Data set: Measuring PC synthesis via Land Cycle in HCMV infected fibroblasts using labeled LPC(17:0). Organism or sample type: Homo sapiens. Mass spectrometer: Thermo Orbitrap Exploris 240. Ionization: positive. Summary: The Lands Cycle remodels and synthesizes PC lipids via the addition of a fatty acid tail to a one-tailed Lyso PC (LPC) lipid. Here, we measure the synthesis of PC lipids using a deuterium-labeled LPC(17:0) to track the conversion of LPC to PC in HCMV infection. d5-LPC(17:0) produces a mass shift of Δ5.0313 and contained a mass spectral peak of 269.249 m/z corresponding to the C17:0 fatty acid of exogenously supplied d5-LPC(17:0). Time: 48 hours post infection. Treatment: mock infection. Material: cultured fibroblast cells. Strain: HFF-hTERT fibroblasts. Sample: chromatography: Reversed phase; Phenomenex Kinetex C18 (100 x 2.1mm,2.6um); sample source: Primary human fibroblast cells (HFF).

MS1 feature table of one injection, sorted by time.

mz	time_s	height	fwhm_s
209.1172	14	7.9e4	58
660.5083	85	7.8e4	4
716.4692	86	9.7e4	6
718.4662	86	7.7e4	4
658.5109	86	7.7e4	3
436.6876	86	7.4e4	21
662.5181	86	7.1e4	10
1070.2120	86	6.7e4	7
1066.2177	86	5.7e4	9
762.6197	86	2.6e5	12
757.6645	86	1.8e5	12
759.6614	86	1.7e5	12
434.6906	86	1.3e5	25
720.4889	86	1.2e5	17
750.7122	86	1.1e5	11
1279.2931	86	8.7e4	16
745.7570	86	6.7e4	13
1068.2148	86	6.0e4	9
767.5752	87	3.3e5	12
1290.2400	87	1.9e5	11
812.4191	87	1.7e5	12
771.5693	87	1.6e5	13
256.8206	87	1.5e5	25
1292.2366	87	1.3e5	12
755.4591	87	1.3e5	12
952.3231	87	1.1e5	13
663.5164	87	1.0e5	6
809.4235	87	9.7e4	9
1299.1883	87	9.5e4	12
949.8826	87	8.9e4	8
749.7507	87	8.6e4	10
943.9282	87	6.6e4	7
558.6394	87	5.5e4	6
786.4355	88	4.6e5	21
900.3550	88	3.6e5	16
1303.1088	88	3.3e5	13
608.5663	88	3.2e5	20
765.5783	88	3.1e5	12
769.5722	88	3.0e5	12
838.4026	88	2.9e5	15
722.4859	88	2.8e5	13
954.3200	88	2.6e5	14
488.6551	88	2.2e5	25
1302.1467	88	1.9e5	11
668.5217	88	1.9e5	16
662.5306	88	1.8e5	19
904.3493	88	1.6e5	11
1132.1900	88	1.5e5	17
1280.3288	88	1.5e5	9
1281.2906	88	1.4e5	15
761.6585	88	1.2e5	10
778.5217	88	1.1e5	11
1294.2330	88	1.0e5	12
951.3617	88	1.0e5	11
1292.1626	88	8.8e4	11
1485.9347	88	8.2e4	15
1078.2260	88	7.7e4	15
694.5054	88	7.5e4	11
1289.2784	88	7.1e4	15
1277.3703	88	7.1e4	12
494.6463	88	7.0e4	23
871.3757	88	6.7e4	16
868.3803	88	6.7e4	10
946.9245	88	6.5e4	6
1306.1409	88	6.4e4	9
986.2943	88	6.3e4	7
946.4062	88	6.1e4	7
661.5193	88	6.1e4	5
466.2587	88	6.0e4	19
1080.2223	88	5.9e4	16
1269.3822	88	5.7e4	4
748.7150	88	5.6e4	8
1010.2819	88	5.0e4	6
777.4860	89	5.3e5	17
1310.0612	89	4.9e5	13
770.5335	89	4.2e5	11
778.4473	89	4.2e5	21
960.3111	89	3.9e5	16
840.3996	89	3.7e5	14
1312.0581	89	3.6e5	16
898.3581	89	3.5e5	14
1016.2727	89	3.0e5	16
781.4801	89	2.8e5	12
490.6521	89	2.6e5	22
1014.2754	89	2.6e5	15
1295.1948	89	2.5e5	12
1018.2698	89	2.5e5	17
432.6935	89	2.4e5	25
773.4919	89	2.2e5	17
760.6226	89	2.2e5	12
776.5246	89	2.1e5	13
1283.2871	89	2.0e5	10
1307.1027	89	1.9e5	14
1286.2465	89	1.8e5	14
1074.2316	89	1.7e5	12
755.6674	89	1.6e5	9
1278.3315	89	1.5e5	12
1304.1441	89	1.5e5	10
776.4503	89	1.4e5	14
783.4769	89	1.4e5	14
766.6139	89	1.3e5	11
374.7350	89	1.3e5	27
1302.0741	89	1.2e5	15
1273.3761	89	1.2e5	9
365.1053	89	1.2e5	10
754.7062	89	1.2e5	11
780.9619	89	1.0e5	9
728.4774	89	9.9e4	13
1282.3256	89	9.8e4	12
753.6702	89	9.7e4	12
1022.2635	89	9.5e4	15
846.3907	89	9.4e4	17
753.4622	89	9.4e4	14
1275.3733	89	9.2e4	12
665.5262	89	8.9e4	7
544.6166	89	8.9e4	13
1483.9372	89	8.8e4	20
370.7409	89	8.8e4	25
1248.1084	89	8.8e4	7
747.7538	89	8.7e4	12
756.7030	89	8.6e4	7
1274.3377	89	8.6e4	12
1037.3375	89	7.0e4	7
949.4022	89	6.0e4	7
376.7321	89	5.6e4	16
1308.0644	90	5.5e5	12
775.4890	90	4.4e5	17
958.3140	90	4.4e5	18
772.5307	90	4.2e5	17
1306.0673	90	3.9e5	16
774.5277	90	3.6e5	16
724.4830	90	3.1e5	14
430.6965	90	2.8e5	24
604.5722	90	2.6e5	17
902.3520	90	2.5e5	14
844.3935	90	2.2e5	10
1366.0230	90	2.1e5	7
546.6137	90	2.0e5	21
768.5364	90	1.9e5	15
811.4206	90	1.7e5	10
751.4651	90	1.5e5	6
1294.1593	90	1.5e5	12
752.7090	90	1.4e5	11
763.5811	90	1.4e5	12
428.6995	90	1.4e5	19
836.4056	90	1.3e5	13
1284.2486	90	1.3e5	10
810.4223	90	1.3e5	7
1136.1835	90	1.3e5	13
1316.0519	90	1.2e5	17
952.3599	90	1.1e5	8
486.6580	90	1.0e5	12
778.9651	90	9.5e4	7
1064.8015	90	9.0e4	5
953.8393	90	8.7e4	6
950.8805	90	8.7e4	6
1266.4240	90	8.4e4	4
1066.7992	90	8.2e4	7
947.4049	90	8.2e4	7
768.6111	90	7.5e4	9
258.8177	90	7.5e4	22
775.0084	90	6.8e4	7
955.8366	90	6.6e4	13
1062.8414	90	6.3e4	5
1306.5853	90	6.3e4	4
1296.2298	90	6.2e4	7
1284.3227	90	5.6e4	10
355.0634	90	4.9e4	19
1298.1534	91	3.1e5	13
1304.0703	91	2.9e5	14
1296.1565	91	2.8e5	12
896.3611	91	2.8e5	16
548.6107	91	2.7e5	23
550.6078	91	2.4e5	16
335.1059	91	2.4e5	16
1301.1122	91	2.4e5	13
1291.2009	91	2.1e5	12
1297.1917	91	1.9e5	15
610.5632	91	1.9e5	13
1288.2431	91	1.9e5	12
962.3081	91	1.9e5	15
372.7379	91	1.8e5	12
1289.2038	91	1.5e5	13
1285.2839	91	1.5e5	13
754.4608	91	1.3e5	7
723.4844	91	1.3e5	13
955.3555	91	1.3e5	9
552.6047	91	1.2e5	15
1287.2810	91	1.0e5	11
758.6259	91	1.0e5	15
602.5752	91	1.0e5	20
209.1171	91	9.9e4	34
954.3570	91	9.8e4	7
839.4012	91	9.7e4	14
693.5068	91	8.9e4	6
1481.9392	91	8.2e4	12
1657.8133	91	8.2e4	14
773.5665	91	8.0e4	12
1301.6309	91	7.5e4	7
1427.9747	91	7.4e4	11
